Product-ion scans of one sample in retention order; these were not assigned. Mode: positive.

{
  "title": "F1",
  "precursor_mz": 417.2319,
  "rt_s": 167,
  "m_z": [114.0903,130.0602,131.0671,133.0815,136.0728,142.0870,144.0756,153.0258,155.0665,156.0131,157.1324,158.1156,162.9004,165.0257,166.0842,167.1083,171.1104,177.1071,181.0956,182.9821,267.1500,295.1007],
  "height": [58,40,42,100,51,31,53,31,30,44,33,31,33,33,29,29,43,89,31,30,30,35]
}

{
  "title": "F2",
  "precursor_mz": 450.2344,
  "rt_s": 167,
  "m_z": [102.0635,120.0763,123.0768,124.0775,131.0702,133.0823,134.0837,144.0751,155.0970,166.0863,177.1094,201.1163,207.0499,219.0885,221.1327,233.0622,235.1043,277.0886,447.2250,447.7244,448.2263,450.2333],
  "height": [7,4,3,10,4,38,5,7,6,5,16,5,6,4,5,6,4,4,4,6,10,100]
}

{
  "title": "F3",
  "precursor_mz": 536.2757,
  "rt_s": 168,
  "m_z": [104.0520,120.0786,129.1000,130.0850,132.0791,147.1104,171.1115,181.0953,199.1035,206.0970,207.1074,233.1630,248.1572,251.1184,252.1207,279.1143,282.1410,330.1770,349.2039,428.2458,446.2564,447.2583],
  "height": [17,58,22,11,15,12,14,12,14,56,12,20,28,100,13,24,13,11,19,12,59,15]
}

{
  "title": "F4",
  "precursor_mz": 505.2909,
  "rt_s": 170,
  "m_z": [89.0574,102.0670,124.0805,131.0701,132.8277,133.0853,134.0895,136.0804,144.0759,155.0982,163.0393,175.0966,177.1108,178.1127,188.1017,199.0918,221.1365,259.1038,287.1501,419.2198,435.2192,479.2409],
  "height": [6,12,15,5,5,100,5,5,29,7,6,5,54,5,12,5,22,6,7,5,5,5]
}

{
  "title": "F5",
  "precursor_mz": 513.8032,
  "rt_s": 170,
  "m_z": [102.0660,124.0804,131.0691,133.0853,144.0758,146.0927,155.0982,166.0884,177.1113,178.1142,188.1011,199.1241,207.0551,210.1182,218.0969,221.1375,233.0674,277.0947,287.1475,391.1947,463.2523,507.2786],
  "height": [15,14,9,100,32,6,7,13,54,5,18,4,5,6,5,12,5,9,6,4,5,5]
}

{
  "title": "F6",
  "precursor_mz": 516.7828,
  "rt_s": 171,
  "m_z": [102.0670,111.0726,113.0596,124.0795,133.0854,134.0900,144.0762,146.0928,155.0991,166.0889,175.0955,177.1122,178.1123,221.1377,222.0586,239.0763,241.0501,266.0849,267.0829,331.1712,369.1082,516.7812],
  "height": [47,10,8,21,100,14,18,12,17,9,13,37,10,8,7,7,10,8,8,8,14,84]
}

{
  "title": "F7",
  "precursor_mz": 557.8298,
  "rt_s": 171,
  "m_z": [89.0582,102.0672,124.0826,131.0692,133.0853,134.0872,144.0768,155.0985,166.0892,175.0965,177.1117,178.1122,188.1027,199.0925,221.1384,233.0693,262.1241,331.1699,350.1793,419.2227,435.2178,507.2780],
  "height": [6,13,8,7,100,9,45,9,39,7,75,8,16,6,21,8,7,6,5,6,7,6]
}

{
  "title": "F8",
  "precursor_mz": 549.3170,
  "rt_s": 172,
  "m_z": [102.0654,124.0798,131.0697,133.0853,134.0897,144.0767,146.0937,155.0979,166.0895,175.0968,177.1118,178.1145,188.1004,199.0939,221.1367,243.1210,287.1469,347.1620,375.1960,391.1912,463.2506,525.2871],
  "height": [16,9,5,100,5,32,10,13,21,6,69,7,5,7,14,9,5,4,5,5,5,5]
}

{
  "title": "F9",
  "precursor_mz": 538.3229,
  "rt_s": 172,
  "m_z": [102.0680,111.0725,117.0921,120.0813,124.0797,131.0699,133.0853,134.0928,144.0753,146.0945,155.0982,166.0894,175.0960,177.1116,178.1142,188.1014,196.0182,210.1107,221.1378,239.1487,321.1219,535.7869],
  "height": [38,7,6,5,25,7,100,7,18,14,18,8,7,44,8,4,4,4,6,5,5,8]
}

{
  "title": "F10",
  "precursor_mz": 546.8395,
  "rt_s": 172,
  "m_z": [102.0671,124.0798,131.0702,133.0854,144.0756,146.0941,155.0984,166.0911,175.0941,177.1108,178.1177,188.1017,199.1246,221.1379,251.1248,331.1698,349.1816,393.2148,435.2173,479.2405,481.2617,525.2770],
  "height": [24,12,15,100,33,13,13,17,9,71,8,8,5,17,5,7,5,7,5,6,6,5]
}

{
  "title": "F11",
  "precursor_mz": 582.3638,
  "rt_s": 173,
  "m_z": [89.0622,102.0695,111.0758,113.0614,124.0833,131.0731,133.0890,134.0933,144.0797,146.0973,155.1030,166.0925,168.1100,175.1003,177.1164,178.1207,188.1064,221.1443,277.1030,375.2070,579.3272,579.8290],
  "height": [4,34,4,3,24,6,100,6,18,14,19,7,4,4,56,7,7,11,3,3,4,7]
}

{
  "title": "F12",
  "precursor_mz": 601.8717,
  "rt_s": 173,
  "m_z": [102.0696,124.0836,131.0729,133.0889,134.0928,144.0798,146.0976,155.1025,166.0935,175.0990,177.1163,178.1183,188.1073,199.1000,199.1283,210.1213,221.1431,265.1709,349.1908,419.2317,567.3135],
  "height": [16,13,6,100,7,43,6,13,29,9,66,3,18,5,5,6,20,4,4,4,4]
}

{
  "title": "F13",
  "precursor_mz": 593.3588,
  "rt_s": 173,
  "m_z": [102.0697,113.0627,117.0939,124.0833,131.0722,133.0892,134.0937,144.0796,146.0967,155.1032,166.0940,175.1011,177.1163,178.1189,188.1062,221.1443,243.1264,261.1602,265.1714,287.1524,375.2050,419.2341],
  "height": [12,4,5,10,5,100,5,36,7,8,24,7,67,7,15,19,8,5,8,5,4,5]
}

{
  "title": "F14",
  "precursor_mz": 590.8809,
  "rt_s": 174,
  "m_z": [102.0702,124.0836,131.0719,133.0884,134.0935,144.0791,146.0974,155.1019,166.0930,175.1011,177.1160,178.1158,188.1097,199.0970,199.1305,221.1443,265.1700,308.0922,391.2002,419.2338,569.3238,589.3267],
  "height": [17,15,5,100,4,32,10,14,14,8,62,10,8,4,6,13,6,4,5,4,4,4]
}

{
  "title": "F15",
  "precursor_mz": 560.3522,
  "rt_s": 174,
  "m_z": [102.0693,103.0773,124.0821,129.1085,131.0777,133.0901,177.1172,182.0656,195.0283,196.0902,202.1206,206.2334,234.0801,269.1404,281.1384,281.1984,294.1169,306.1175,341.1581,380.1931,394.2114,492.2613],
  "height": [35,14,36,28,14,100,53,17,14,15,24,15,14,17,20,14,17,14,14,21,14,14]
}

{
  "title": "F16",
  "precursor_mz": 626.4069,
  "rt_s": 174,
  "m_z": [102.0723,111.0776,117.0964,124.0866,131.0764,133.0923,134.0945,144.0840,146.1009,155.1061,166.0981,177.1207,178.1246,188.1113,221.1502,479.0176,541.0364,622.0546,623.0609,623.3692,623.8716,624.0646],
  "height": [29,6,6,21,8,100,6,18,22,18,12,44,5,6,9,4,8,4,55,6,6,19]
}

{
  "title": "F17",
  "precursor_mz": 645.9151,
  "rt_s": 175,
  "m_z": [102.0717,117.0963,122.0708,124.0864,131.0771,133.0923,134.0949,144.0835,146.1009,155.1070,166.0979,175.1040,177.1208,178.1246,188.1120,199.1339,210.1270,221.1483,232.1400,254.1560,265.1780,331.1873],
  "height": [19,4,3,17,4,100,5,35,12,11,21,7,66,6,11,7,5,16,6,3,4,3]
}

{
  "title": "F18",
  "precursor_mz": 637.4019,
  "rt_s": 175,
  "m_z": [102.0718,117.0964,124.0857,131.0770,133.0923,134.0962,144.0835,146.1011,155.1060,166.0975,175.1034,177.1205,178.1237,179.1271,188.1111,199.1378,210.1253,221.1482,265.1780,287.1590,309.2077,613.3667],
  "height": [17,5,15,8,100,8,51,5,15,34,8,58,9,6,10,7,6,28,7,7,6,7]
}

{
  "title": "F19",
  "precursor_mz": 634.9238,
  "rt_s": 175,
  "m_z": [102.0723,111.0771,117.0958,124.0871,133.0927,134.0960,144.0835,146.1005,155.1072,166.0972,168.1158,175.1041,177.1206,178.1245,179.1275,188.1120,221.1485,243.1335,265.1763,309.2034,375.2163,551.3231],
  "height": [22,4,6,13,100,9,29,9,14,18,6,9,63,9,4,8,19,7,6,5,7,6]
}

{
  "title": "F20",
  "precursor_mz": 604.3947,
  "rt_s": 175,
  "m_z": [102.0719,106.9563,113.0655,124.0869,129.1075,133.0937,141.0488,144.0874,155.1048,157.1006,159.1077,166.0975,168.1208,177.1203,179.0565,184.0793,199.1129,221.1515,237.1556,239.1034,380.7105,601.8571],
  "height": [49,18,30,27,22,100,17,26,31,19,21,22,18,77,18,18,20,20,22,22,17,18]
}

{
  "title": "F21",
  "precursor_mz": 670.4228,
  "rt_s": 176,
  "m_z": [102.0707,111.0758,113.0628,124.0842,131.0750,133.0902,134.0919,144.0811,146.0975,155.1035,166.0949,168.1107,175.1027,177.1177,178.1192,188.1083,199.1321,221.1456,309.1979,667.3847,667.8893,668.3888],
  "height": [33,5,8,31,6,100,9,18,15,22,15,9,11,68,7,12,6,15,5,10,7,7]
}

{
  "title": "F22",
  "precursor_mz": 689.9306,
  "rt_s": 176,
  "m_z": [102.0708,113.0629,117.0933,124.0844,131.0742,133.0898,134.0930,144.0807,146.0975,155.1039,166.0946,168.1116,175.1020,177.1172,178.1208,188.1082,199.1319,210.1235,221.1448,232.1364,265.1724,309.2004],
  "height": [16,5,5,19,6,100,6,38,13,19,26,4,11,83,4,15,6,8,20,5,5,4]
}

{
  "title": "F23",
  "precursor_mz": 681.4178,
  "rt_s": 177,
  "m_z": [102.0704,117.0932,124.0835,131.0737,133.0899,134.0924,144.0805,146.0998,155.1017,166.0949,175.1007,177.1178,178.1211,188.1095,199.0988,210.1218,221.1460,265.1728,287.1560,375.2109,435.2297,479.2645],
  "height": [8,9,9,6,100,9,28,7,12,23,6,62,11,7,5,9,18,5,5,5,7,5]
}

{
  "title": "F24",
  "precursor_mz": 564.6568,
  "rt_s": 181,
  "m_z": [102.0645,111.0690,115.0718,117.0869,124.0770,131.0654,133.0823,134.0849,138.0285,144.0732,146.0894,155.0944,166.0842,174.0666,175.0901,177.1068,178.1104,188.0981,221.1316],
  "height": [45,4,4,5,33,4,100,8,4,13,17,11,11,4,6,47,4,5,9]
}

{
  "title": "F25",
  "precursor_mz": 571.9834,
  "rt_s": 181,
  "m_z": [102.0640,124.0769,131.0656,133.0823,138.0286,144.0725,146.0892,155.0948,160.0424,166.0849,168.1025,177.1073,182.0525,188.0971,210.1098,221.1322,349.1727,393.1977,437.2239,481.2486,569.9612,570.2943],
  "height": [30,29,6,100,7,40,23,8,9,14,7,56,6,14,6,17,8,6,7,8,10,12]
}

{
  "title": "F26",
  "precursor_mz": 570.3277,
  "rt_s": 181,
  "m_z": [102.0646,124.0775,133.0820,138.0273,144.0720,146.0897,155.0943,160.0409,166.0848,168.1019,177.1070,182.0524,188.0965,190.1130,199.0878,210.1109,221.1322,265.1567,393.1995,437.2216,481.2484,525.2707],
  "height": [29,22,100,9,34,15,15,7,21,7,53,6,11,6,6,6,18,6,10,8,8,7]
}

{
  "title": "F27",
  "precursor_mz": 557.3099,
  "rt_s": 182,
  "m_z": [102.0640,117.0842,124.0778,133.0825,134.0851,138.0273,144.0709,146.0878,155.0953,160.0421,166.0853,177.1064,182.0537,199.0906,221.1311,305.1492,349.1739,393.2015,437.2213,481.2458,555.2891,555.6176],
  "height": [32,13,45,100,14,22,36,18,17,17,24,97,15,14,20,12,13,12,15,11,20,17]
}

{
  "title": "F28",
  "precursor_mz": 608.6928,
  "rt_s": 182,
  "m_z": [102.0668,111.0715,117.0894,124.0791,131.0680,133.0847,134.0880,138.0312,144.0756,146.0921,155.0977,159.1002,166.0889,168.1047,175.0933,177.1105,178.1142,188.1009,199.1231,221.1364,569.3115],
  "height": [32,3,5,27,4,100,4,4,15,16,14,4,9,4,4,41,4,7,4,9,3]
}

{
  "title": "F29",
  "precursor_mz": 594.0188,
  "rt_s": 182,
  "m_z": [102.0664,111.0723,124.0789,131.0689,133.0848,134.0870,144.0748,146.0921,155.0980,159.0990,166.0878,168.1047,174.0707,175.0965,177.1107,178.1112,188.0996,199.1241,221.1370,343.1613,344.1659,591.3053],
  "height": [49,4,38,9,100,6,16,16,23,7,10,6,6,4,65,6,9,5,11,25,9,6]
}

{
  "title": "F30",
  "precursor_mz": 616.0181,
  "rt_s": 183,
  "m_z": [102.0663,124.0797,131.0680,133.0845,134.0884,144.0751,146.0922,155.0967,166.0882,168.1036,177.1096,178.1121,188.1008,221.1364,349.1790,375.1983,391.1949,437.2333,569.3063,613.3306,613.9979,614.3307],
  "height": [40,25,8,100,10,41,23,19,26,9,67,11,18,20,6,6,6,10,6,11,12,12]
}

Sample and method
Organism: Homo sapiens
Acquired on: maXis
Sample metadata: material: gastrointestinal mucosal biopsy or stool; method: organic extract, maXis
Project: Human dataset
